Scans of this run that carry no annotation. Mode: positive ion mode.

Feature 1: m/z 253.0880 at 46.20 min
SMALL PEAKS at m/z 95.0580, 111.1141, 151.0681, 155.1369, 177.0147, 179.1667, 197.1480, 234.2841.
MID-SIZE PEAKS at m/z 123.0728, 137.0354, 138.1190, 169.0560, 175.0452, 196.1422, 207.2451, 217.2394, 225.2088, 236.2786.
BIG PEAKS at m/z 193.0114, 195.0416, 211.0305, 235.2700.

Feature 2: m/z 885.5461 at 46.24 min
MID-SIZE PEAKS at m/z 105.0256, 121.1006, 124.9583, 146.9819, 196.8001, 269.2253, 284.0207, 285.0244, 287.2358, 343.2634, 372.7836, 385.1759, 603.5276, 612.8980, 664.4667, 670.1432, 798.5230.
BIG PEAKS at m/z 184.0728, 283.0186, 339.2897, 540.4752, 625.5171.

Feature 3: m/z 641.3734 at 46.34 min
SMALL PEAKS at m/z 395.4357.
MID-SIZE PEAKS at m/z 147.1346, 194.9745, 227.2445, 355.4044, 380.4432, 469.4633, 523.5143, 539.5342, 551.4271, 553.5607, 555.4750, 581.4472, 583.6591, 585.4193, 587.5503, 595.5941, 608.0012, 622.9808.
BIG PEAKS at m/z 517.5436, 623.6124, 624.6049.

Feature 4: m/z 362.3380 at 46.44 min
MID-SIZE PEAKS at m/z 139.0811, 149.1772, 166.1344, 168.0927, 210.0983, 221.1664, 231.2348, 243.3021, 256.1004, 259.1710, 266.2806, 297.2693, 300.2916, 302.3692, 304.3285, 305.2418, 306.2972, 318.2707, 321.2103, 326.1228.
BIG PEAKS at m/z 344.2664, 345.3304.

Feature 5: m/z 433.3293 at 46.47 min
SMALL PEAKS at m/z 163.1287, 191.1749, 239.0779, 319.3488, 391.4704, 405.4167.
MID-SIZE PEAKS at m/z 99.1080, 167.1393, 207.1723, 274.3384, 320.9784, 322.9905, 397.4897, 416.4607.
BIG PEAKS at m/z 85.0675, 127.0427, 141.1305, 148.9767, 275.1694, 289.2934, 293.2188, 307.1903.

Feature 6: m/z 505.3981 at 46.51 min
SMALL PEAKS at m/z 254.9216, 266.2868, 367.2803, 385.3089, 403.4238, 459.3084, 488.4991.
MID-SIZE PEAKS at m/z 161.0223, 206.1290, 271.0742, 355.8722, 395.4281, 415.3508, 431.7735, 445.5128, 447.4431, 450.0149, 462.1347, 486.6562, 493.6766, 496.4340.
BIG PEAKS at m/z 487.5972.

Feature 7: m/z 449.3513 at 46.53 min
SMALL PEAKS at m/z 87.1223, 168.1403, 307.2635, 383.4042, 407.4842, 432.4593.
MID-SIZE PEAKS at m/z 100.0242, 143.0889, 148.9866, 150.0153, 151.0745, 167.0154, 308.2754, 309.2515.
BIG PEAKS at m/z 85.0065, 99.0459, 141.0809, 142.0630, 289.1981, 290.1320, 291.1638, 431.4569.

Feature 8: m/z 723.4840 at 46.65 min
SMALL PEAKS at m/z 184.0729, 500.4809, 518.4927.
MID-SIZE PEAKS at m/z 146.9818.
BIG PEAKS at m/z 540.4740, 664.4662.

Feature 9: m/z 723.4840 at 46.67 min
SMALL PEAKS at m/z 362.3438, 363.3539, 705.6729.
MID-SIZE PEAKS at m/z 540.5762.
BIG PEAKS at m/z 664.5583.

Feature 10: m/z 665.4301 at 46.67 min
SMALL PEAKS at m/z 344.1454, 363.1722, 383.1306, 459.2037, 471.3269, 495.2633, 551.6072.
MID-SIZE PEAKS at m/z 146.9828, 149.0596, 184.0738, 217.0168, 423.1709, 439.2048, 441.1788, 540.4761, 541.4769, 553.3001.
BIG PEAKS at m/z 479.2334, 497.2419, 535.2958, 591.3578, 647.4214.

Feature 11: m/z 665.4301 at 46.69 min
SMALL PEAKS at m/z 471.3775, 541.5457, 553.3206, 608.8281, 648.1475.
MID-SIZE PEAKS at m/z 591.4329.
BIG PEAKS at m/z 609.4541, 647.5092.

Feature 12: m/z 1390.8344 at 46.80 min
MID-SIZE PEAKS at m/z 413.4415, 534.2778, 667.7658, 707.6462, 795.5009, 953.2805, 1037.7166, 1051.2512, 1319.9641.
BIG PEAKS at m/z 512.4739, 542.2271, 706.6959, 726.8384, 850.8912, 901.9241, 1000.7593, 1058.9734, 1247.8846, 1249.5411, 1334.1793, 1357.3331, 1375.0878.

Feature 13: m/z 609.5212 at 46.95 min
SMALL PEAKS at m/z 131.0132, 239.2154, 267.0128.
MID-SIZE PEAKS at m/z 154.9713, 169.0434, 263.3005, 281.2449, 311.3519, 353.2611, 367.3780, 371.2284, 468.6556, 477.4884, 535.3756, 549.5027, 551.5948, 553.4335, 573.4689, 574.6405.
BIG PEAKS at m/z 355.0617, 591.5201, 592.6072.

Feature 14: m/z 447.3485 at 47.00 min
SMALL PEAKS at m/z 287.7233.
MID-SIZE PEAKS at m/z 99.0676, 148.9640.
BIG PEAKS at m/z 141.0524, 289.1380, 307.1801.

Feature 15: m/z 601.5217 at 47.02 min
MID-SIZE PEAKS at m/z 133.0097, 145.0221, 147.0072, 161.0411, 163.1436, 173.1008, 175.0762, 177.1354, 189.1223, 203.1340, 263.2716, 265.2340, 271.3028, 289.2356, 313.2508, 319.2826, 327.2928, 527.6693, 583.5767.
BIG PEAKS at m/z 239.1967, 339.3099, 345.3164.

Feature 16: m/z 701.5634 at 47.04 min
MID-SIZE PEAKS at m/z 641.5945, 642.5638, 683.6844.
BIG PEAKS at m/z 184.0172.

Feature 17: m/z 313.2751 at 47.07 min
SMALL PEAKS at m/z 67.0366, 139.0693, 281.2592.
MID-SIZE PEAKS at m/z 71.0623, 81.0756, 83.0800, 85.1216, 103.1012, 111.0961, 123.0338, 125.0514, 137.1296, 221.2239, 253.2334, 267.1222, 271.2425, 296.2995.
BIG PEAKS at m/z 95.0491, 109.1058, 239.1939, 257.2290, 295.2809.

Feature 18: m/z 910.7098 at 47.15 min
MID-SIZE PEAKS at m/z 284.0844, 285.0294, 651.5923, 667.7178, 711.7975, 793.7667, 802.9775, 826.6005, 850.5386, 851.6738, 852.6017, 868.2886, 893.7958.
BIG PEAKS at m/z 283.0435, 648.7501, 649.6851, 650.6115, 725.9139, 726.6995, 823.6425, 836.8179, 892.8282.

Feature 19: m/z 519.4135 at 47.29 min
SMALL PEAKS at m/z 123.0725, 233.2845, 251.2115, 255.1189, 278.0794, 419.3571, 431.4527, 443.3831, 474.5316, 475.3144, 510.5815.
MID-SIZE PEAKS at m/z 264.3285, 265.3154, 363.2252, 459.5172, 461.4716, 473.4903, 477.5471, 483.5704, 502.4136.
BIG PEAKS at m/z 463.3089, 501.4833.

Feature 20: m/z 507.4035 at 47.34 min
SMALL PEAKS at m/z 253.2179, 263.2879, 271.1856, 327.3469, 375.3616, 381.3713, 409.2582, 449.7408, 450.7126, 463.4965.
MID-SIZE PEAKS at m/z 165.1041, 207.1600, 433.4509, 445.4415, 447.4414, 448.4695, 461.7429, 462.5613, 488.6732, 490.5149, 499.5238.
BIG PEAKS at m/z 489.5427.

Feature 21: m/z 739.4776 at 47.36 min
MID-SIZE PEAKS at m/z 284.2853, 364.3435, 375.4125, 438.9210, 598.5446, 720.8031, 722.6223.
BIG PEAKS at m/z 184.0230, 227.1146, 228.1985, 255.2837, 256.1346, 265.3078, 303.2852, 344.1666, 376.3765, 603.6584, 641.5742, 679.6663, 680.5621, 681.6368, 721.6606.

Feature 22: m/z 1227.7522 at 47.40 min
MID-SIZE PEAKS at m/z 290.9490, 309.1696, 711.5988, 727.5237, 795.5549, 845.8597, 871.8126, 928.6590, 955.6292, 985.4980, 1007.1202, 1065.5883, 1135.1764, 1143.6448, 1168.1272.
BIG PEAKS at m/z 844.6801, 905.6205, 973.6423, 1169.9111, 1179.7822, 1209.9108, 1227.7576.

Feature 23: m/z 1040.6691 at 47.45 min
SMALL PEAKS at m/z 264.2045, 877.7139, 878.6790, 929.6835, 955.8162, 1005.9653, 1021.7066, 1024.4608.
MID-SIZE PEAKS at m/z 518.6277, 698.6868, 860.7141.
BIG PEAKS at m/z 536.6058, 1022.7633.

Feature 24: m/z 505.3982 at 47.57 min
MID-SIZE PEAKS at m/z 147.0049, 159.0718, 269.2349, 271.2367, 303.2719, 325.3753, 347.4281, 349.3612, 364.2735, 411.1774, 421.3201, 428.4026, 429.0885, 445.5435, 447.2827, 449.5342, 469.3671, 486.7207, 488.4208, 497.0166, 497.8198.
BIG PEAKS at m/z 487.5164.

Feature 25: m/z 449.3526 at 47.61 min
MID-SIZE PEAKS at m/z 86.0643, 99.0503, 100.0266, 143.0767, 150.9800, 167.0251, 167.9963, 169.0201, 307.1899, 430.4962.
BIG PEAKS at m/z 85.0361, 141.0417, 142.0637, 148.9395, 149.9614, 289.1767, 290.1690, 291.1345, 308.1671, 309.1738, 337.2514, 431.4596.

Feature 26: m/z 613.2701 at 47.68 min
SMALL PEAKS at m/z 203.1770, 221.1324, 269.1801, 381.3760.
MID-SIZE PEAKS at m/z 594.8228.
BIG PEAKS at m/z 239.1919, 327.2935, 340.0142, 596.2075.

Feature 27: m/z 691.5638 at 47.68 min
MID-SIZE PEAKS at m/z 185.0768, 186.0777.
BIG PEAKS at m/z 184.0732.

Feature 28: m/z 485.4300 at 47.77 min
MID-SIZE PEAKS at m/z 183.1068, 195.1670, 231.1792, 291.3508, 300.3426, 329.2254, 331.2797, 343.2357, 345.3093, 358.2492, 359.2638, 397.4377, 425.2976, 427.3748, 430.3877, 449.3702, 468.3352.
BIG PEAKS at m/z 330.2213, 344.2074, 429.2123, 466.4817, 467.4487.

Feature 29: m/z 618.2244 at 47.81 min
SMALL PEAKS at m/z 161.8862.
MID-SIZE PEAKS at m/z 110.0638, 129.1737, 238.1909, 251.1289, 252.7165, 354.3763, 424.4801, 430.9714, 434.1591.
BIG PEAKS at m/z 618.2268.

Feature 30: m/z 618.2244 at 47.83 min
SMALL PEAKS at m/z 444.7536.
MID-SIZE PEAKS at m/z 379.4372, 503.4484, 520.5324, 523.2000, 529.6279, 536.7865, 541.4497, 555.7689, 556.6992, 557.5873, 558.6459, 559.5623, 560.5687, 563.7440, 571.7842, 573.6741, 581.6864, 583.6208, 601.5498.
BIG PEAKS at m/z 599.6178, 600.6542.

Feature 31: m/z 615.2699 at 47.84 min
SMALL PEAKS at m/z 171.1956, 269.3183, 270.2349, 340.1038, 341.0669, 359.4196, 382.3784, 557.5260, 579.6046.
MID-SIZE PEAKS at m/z 240.2278, 241.2450, 329.2918, 342.0394, 596.4048.
BIG PEAKS at m/z 239.1604, 327.2966, 328.2868, 598.1111.

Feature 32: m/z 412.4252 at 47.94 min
SMALL PEAKS at m/z 130.0350, 171.0316, 202.1411, 289.2529, 311.2587, 353.2996, 356.4399, 369.1520.
MID-SIZE PEAKS at m/z 217.0581, 218.0819, 325.3708, 351.4290, 352.3293, 354.3954, 370.3418, 382.4650, 396.3344.
BIG PEAKS at m/z 300.3357, 301.1701, 377.4472, 394.3731, 395.3906.

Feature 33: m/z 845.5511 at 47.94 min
SMALL PEAKS at m/z 264.1073, 344.7589, 351.8813, 358.7568, 546.5167.
MID-SIZE PEAKS at m/z 120.9660, 188.0930, 195.0044, 207.9976, 261.0359, 269.2266, 283.0186, 287.2350, 454.8660, 461.2655, 585.5181, 713.1420.
BIG PEAKS at m/z 184.0733, 341.3046, 385.2730, 407.2553, 505.2316.

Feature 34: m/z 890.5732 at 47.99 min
SMALL PEAKS at m/z 115.9566, 124.9367, 137.1667, 176.8063, 225.0724, 305.0040, 463.2102, 550.4037, 632.1224, 722.8056, 737.9254, 803.5458.
MID-SIZE PEAKS at m/z 184.0735, 287.9944, 728.4673.
BIG PEAKS at m/z 286.9903.

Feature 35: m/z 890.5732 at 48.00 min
MID-SIZE PEAKS at m/z 283.1132, 585.5577, 613.6075, 626.6375, 647.6781, 648.5981, 649.7278, 702.7710, 705.7723, 712.9733, 752.7957, 789.6976, 830.6182, 831.5946, 832.7360, 846.8157, 855.5632, 873.7407.
BIG PEAKS at m/z 286.9501, 288.0580, 803.7044, 872.6257.

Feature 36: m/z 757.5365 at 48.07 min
SMALL PEAKS at m/z 124.9997, 265.2525, 574.4839.
MID-SIZE PEAKS at m/z 155.0105, 186.0777, 339.2892.
BIG PEAKS at m/z 184.0732, 185.0770.

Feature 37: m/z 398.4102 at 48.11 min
SMALL PEAKS at m/z 147.1187, 195.0883, 198.2342, 311.3831, 315.2748, 324.3172.
MID-SIZE PEAKS at m/z 170.1053, 199.1410, 226.1704, 269.2673, 296.3658, 309.2836, 339.2717, 340.2692, 356.3305, 362.2607, 363.2786, 379.7466.
BIG PEAKS at m/z 299.1990, 370.3815, 380.3807, 381.3484.

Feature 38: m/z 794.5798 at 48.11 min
SMALL PEAKS at m/z 186.0779, 361.2726, 437.2026, 438.2058, 463.2254, 611.3942.
MID-SIZE PEAKS at m/z 185.0769.
BIG PEAKS at m/z 184.0733.

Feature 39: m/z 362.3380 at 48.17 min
MID-SIZE PEAKS at m/z 111.0187, 133.0369, 138.1064, 152.0114, 193.1328, 194.0893, 221.1788, 250.2590, 270.2885, 288.1350, 292.2610, 300.1089, 302.1523, 303.2483, 304.2832, 304.9982, 316.1421, 320.2753, 327.1523, 343.3029.
BIG PEAKS at m/z 344.3094, 345.1891.

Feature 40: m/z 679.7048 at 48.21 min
SMALL PEAKS at m/z 124.9998.
MID-SIZE PEAKS at m/z 185.0770.
BIG PEAKS at m/z 184.0732, 340.3572.

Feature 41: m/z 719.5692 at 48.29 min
MID-SIZE PEAKS at m/z 701.6058.
BIG PEAKS at m/z 183.9910.

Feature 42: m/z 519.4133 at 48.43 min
SMALL PEAKS at m/z 166.0095, 235.2928, 262.2809, 385.4255, 415.2789, 420.5087, 443.4688, 447.5495, 452.0273, 485.4431, 511.6027.
MID-SIZE PEAKS at m/z 139.1396, 263.3306, 264.3174, 445.3929, 459.5478, 463.5157, 475.7395, 483.5613, 502.3715, 510.4994.
BIG PEAKS at m/z 501.5204.

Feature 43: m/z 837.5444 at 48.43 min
MID-SIZE PEAKS at m/z 105.8573, 185.0764, 194.7818, 296.8730, 328.0469, 339.2885, 345.1780, 381.9531, 451.9463, 477.2932, 481.1668, 499.1824, 523.7620, 547.4760, 564.5051, 652.5364, 693.4435, 752.5200, 791.1917.
BIG PEAKS at m/z 146.9818, 184.0732, 569.4532.

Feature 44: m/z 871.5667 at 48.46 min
MID-SIZE PEAKS at m/z 97.1012, 120.9659, 137.1286, 184.0731, 261.0365, 287.2359, 295.2407, 313.2526, 316.2789, 343.2643, 367.3204, 369.2796, 371.2914, 385.2692, 387.2844, 407.2555, 487.2691, 505.2288, 589.5172, 805.3254.
BIG PEAKS at m/z 283.0186, 611.5404.

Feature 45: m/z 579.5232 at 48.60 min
MID-SIZE PEAKS at m/z 123.0829, 135.0808, 137.0049, 149.0364, 151.0376, 163.0831, 165.0922, 221.1698, 247.2203, 248.2954, 267.2357, 321.3066, 323.3428, 504.5872, 505.6763, 560.5725, 561.6396.
BIG PEAKS at m/z 239.1941, 240.1948, 265.2430, 266.2316, 322.3057.

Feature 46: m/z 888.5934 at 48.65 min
SMALL PEAKS at m/z 298.2643, 313.2762, 314.2720, 442.4438, 469.3574, 557.4549, 576.4613, 693.7244, 726.8077.
MID-SIZE PEAKS at m/z 371.2557, 372.3271, 470.3447, 627.6220, 689.7876, 694.7419, 803.6935, 829.5528, 852.9067, 870.1606, 870.9279, 871.8445.
BIG PEAKS at m/z 628.7083.

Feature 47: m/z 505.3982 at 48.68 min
SMALL PEAKS at m/z 241.2339, 337.3281, 374.2996.
MID-SIZE PEAKS at m/z 267.2097, 275.1762, 362.3832, 390.1422, 427.2572, 445.4689, 446.4325, 447.4389, 448.4284, 452.8643, 459.5169, 461.3239, 463.3901, 469.4812, 486.5485, 488.5081, 497.3786.
BIG PEAKS at m/z 449.2927, 487.4523.

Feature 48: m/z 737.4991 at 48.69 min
SMALL PEAKS at m/z 139.9930, 172.1112, 186.0773, 205.8738, 222.9539, 227.9733, 271.1076, 301.7084, 568.5444, 616.0901, 690.6318.
MID-SIZE PEAKS at m/z 185.0769, 290.0527, 554.4885.
BIG PEAKS at m/z 184.0732.

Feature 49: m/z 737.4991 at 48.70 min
SMALL PEAKS at m/z 345.2366, 417.3963, 551.6505, 552.7629, 620.8361, 666.7925, 701.6794, 718.8096, 720.7874.
MID-SIZE PEAKS at m/z 185.0603, 464.4421, 465.5078, 596.6296, 639.5156, 661.5789, 677.6005, 678.6041, 679.6614, 719.7649.
BIG PEAKS at m/z 184.0239, 482.4520, 483.4369.

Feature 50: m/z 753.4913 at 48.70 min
SMALL PEAKS at m/z 147.9851, 185.0773, 439.2228.
MID-SIZE PEAKS at m/z 547.4717, 693.4453, 694.4503.
BIG PEAKS at m/z 146.9819, 184.0733, 548.4756, 569.4539, 570.4568.

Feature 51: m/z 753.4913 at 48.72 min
SMALL PEAKS at m/z 184.0468.
MID-SIZE PEAKS at m/z 569.5393, 570.5462.
BIG PEAKS at m/z 693.5347, 694.5309.

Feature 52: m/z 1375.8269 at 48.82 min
MID-SIZE PEAKS at m/z 552.6772, 608.6840, 780.6426, 781.8500, 855.8224, 857.5553, 884.0090, 932.9836, 1015.8455, 1026.7173, 1067.7030, 1162.9653, 1199.2065, 1213.8086, 1234.9775, 1245.7141, 1314.0573, 1331.9802, 1339.0580.
BIG PEAKS at m/z 595.5225, 865.1573, 1229.7041.

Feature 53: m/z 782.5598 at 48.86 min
SMALL PEAKS at m/z 304.1816, 479.4527, 722.7851.
MID-SIZE PEAKS at m/z 184.9628, 185.9726, 599.6392, 641.6053, 764.7011.
BIG PEAKS at m/z 183.9589, 723.5996.

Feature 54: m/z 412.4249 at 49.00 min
SMALL PEAKS at m/z 264.1728, 281.2719.
MID-SIZE PEAKS at m/z 217.0366, 218.0303, 272.2971, 282.2509, 299.3732, 351.3937, 352.3828, 353.2715, 354.3297, 355.2836, 356.4400, 370.3401, 377.2964, 380.2803, 382.7132, 383.4136.
BIG PEAKS at m/z 300.3466, 301.1190, 394.3654, 395.4163.

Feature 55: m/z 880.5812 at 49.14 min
SMALL PEAKS at m/z 463.3523, 550.4857, 552.4891, 568.3773, 569.3289, 570.5128, 625.4345, 820.6769, 821.9072, 863.4729.
MID-SIZE PEAKS at m/z 286.9413, 862.6722.
BIG PEAKS at m/z 183.9472.

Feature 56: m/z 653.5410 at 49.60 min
MID-SIZE PEAKS at m/z 143.0626, 169.1799, 171.0365, 173.1620, 181.0582, 183.0252, 185.0023, 187.0793, 211.0702, 215.1927, 226.1435, 265.2302, 268.2761, 339.3474, 368.3286, 369.3502, 636.5079.
BIG PEAKS at m/z 341.2882, 342.3002, 343.3961, 371.3717, 635.5951.

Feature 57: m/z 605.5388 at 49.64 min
SMALL PEAKS at m/z 135.9640, 163.0699, 179.1663, 549.4864, 588.5360.
MID-SIZE PEAKS at m/z 135.0196, 149.0978, 151.0357, 247.2058, 248.2232, 267.2056, 321.3102, 322.2913, 323.3003, 348.3759, 529.7392, 530.6749, 531.5490, 548.6674, 587.5778.
BIG PEAKS at m/z 265.2020, 266.2345.

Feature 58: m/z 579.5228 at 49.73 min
MID-SIZE PEAKS at m/z 123.0248, 135.0604, 136.0515, 137.0357, 149.0596, 151.0549, 163.1258, 165.1271, 237.2250, 238.2546, 247.2666, 248.2398, 267.2425, 321.3340, 505.6541, 561.6044.
BIG PEAKS at m/z 239.2098, 240.2121, 265.2712, 266.2495, 322.3242, 504.6604.

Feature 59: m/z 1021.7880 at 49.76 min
MID-SIZE PEAKS at m/z 327.3620, 353.2198, 393.1696, 460.3433, 511.6824, 691.6324, 725.5621, 739.6773, 741.7672, 792.8095, 796.9445, 845.8032, 863.8835, 875.8602, 889.7993, 961.8769, 977.8613, 986.9563, 994.7728, 1003.8100.
BIG PEAKS at m/z 761.6306, 1005.0073.

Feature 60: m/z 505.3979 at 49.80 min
SMALL PEAKS at m/z 137.0169, 224.2649, 269.3145, 283.1710, 363.2975, 419.7326, 423.7442, 429.2232, 446.4354, 455.6611, 463.6613, 496.2654.
MID-SIZE PEAKS at m/z 403.3916, 417.2657, 445.4687, 447.4486, 459.4315, 461.3524, 469.4270, 497.3030.
BIG PEAKS at m/z 487.5219, 488.4761.

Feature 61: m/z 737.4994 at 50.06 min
SMALL PEAKS at m/z 552.6740, 678.7941, 719.0393, 719.8091.
MID-SIZE PEAKS at m/z 184.9888, 679.5787.
BIG PEAKS at m/z 184.0034, 639.5566.

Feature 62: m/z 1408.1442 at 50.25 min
SMALL PEAKS at m/z 685.6525, 686.6519, 717.6268, 718.6426.
MID-SIZE PEAKS at m/z 705.6026, 888.6487.
BIG PEAKS at m/z 703.6729, 704.6284, 886.7363, 887.6871.

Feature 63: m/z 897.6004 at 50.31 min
SMALL PEAKS at m/z 464.2830, 604.5505, 627.6381, 653.7993, 679.6183, 706.7979, 800.4544, 803.7169, 837.8827, 843.0308.
MID-SIZE PEAKS at m/z 500.5456, 585.4539, 637.8661, 712.7034, 767.8385, 787.6412, 799.7514, 810.7008, 861.6464, 867.4119, 879.9305.
BIG PEAKS at m/z 703.7725.

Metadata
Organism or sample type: Homo sapiens
Instrument: LTQ Orbitrap Velos
Method: lipidomics, positive mode
Time: 0 hours
Treatment: MERS-CoV delta4b mutant infection
Material: Calu-3 2B4 cells
Title: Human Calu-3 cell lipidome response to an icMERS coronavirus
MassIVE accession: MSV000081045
